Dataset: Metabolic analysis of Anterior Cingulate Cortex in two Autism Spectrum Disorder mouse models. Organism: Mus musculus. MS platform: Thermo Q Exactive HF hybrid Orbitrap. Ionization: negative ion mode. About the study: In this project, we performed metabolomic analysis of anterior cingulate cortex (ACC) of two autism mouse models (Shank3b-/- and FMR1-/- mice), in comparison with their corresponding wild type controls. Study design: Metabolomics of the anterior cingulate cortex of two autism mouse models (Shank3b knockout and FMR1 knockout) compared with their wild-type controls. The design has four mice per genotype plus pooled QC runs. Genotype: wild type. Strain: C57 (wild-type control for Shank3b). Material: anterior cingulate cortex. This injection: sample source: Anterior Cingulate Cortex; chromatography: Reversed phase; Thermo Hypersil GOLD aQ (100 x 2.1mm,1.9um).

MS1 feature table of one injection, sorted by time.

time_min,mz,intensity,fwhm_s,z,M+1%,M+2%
0.02,141.0175,1.9e5,1,-,-,-
0.02,116.9289,1.1e5,1,-,-,-
0.12,116.9290,9.8e5,1,-,-,-
0.12,162.8940,5.9e5,1,-,-,-
0.12,160.8932,4.0e5,1,-,-,-
0.12,159.8944,3.7e5,2,-,-,-
0.12,156.8953,3.4e5,2,-,-,-
0.12,115.9212,2.8e5,1,-,-,-
0.12,132.9240,1.4e5,1,-,-,-
0.16,116.9290,7.5e5,1,-,-,-
0.16,162.8940,6.6e5,2,-,-,-
0.16,141.0175,5.1e5,1,-,-,-
0.16,160.8932,4.4e5,2,-,-,-
0.16,159.8944,4.2e5,2,-,-,-
0.16,156.8953,4.1e5,2,-,-,-
0.16,115.9212,1.8e5,2,-,-,-
0.22,158.8939,1.1e6,2,-,-,-
0.22,117.9292,3.7e5,2,-,-,-
0.22,132.9240,2.6e5,2,-,-,-
0.22,223.0210,1.2e5,2,-,-,-
0.23,127.0019,2.4e5,2,-,-,-
0.28,115.9212,8.9e5,1,-,-,-
0.28,162.8941,7.8e5,1,-,-,-
0.28,141.0175,5.8e5,1,-,-,-
0.28,160.8933,5.1e5,1,-,-,-
0.28,159.8944,4.8e5,1,-,-,-
0.28,156.8954,4.7e5,1,-,-,-
0.28,161.8946,2.8e5,2,-,-,-
0.28,164.8960,2.7e5,1,-,-,-
0.28,158.8938,2.6e5,1,-,-,-
0.28,117.9292,2.6e5,1,-,-,-
0.28,132.9240,1.8e5,1,-,-,-
0.31,101.0611,3.7e5,7,-,-,-
0.37,116.9289,7.1e5,1,-,-,-
0.37,162.8939,2.8e5,1,-,-,-
0.37,160.8931,2.1e5,1,-,-,-
0.37,159.8943,1.9e5,1,-,-,-
0.37,156.8952,1.8e5,1,-,-,-
0.37,115.9211,1.7e5,1,-,-,-
0.37,161.8945,1.1e5,2,-,-,-
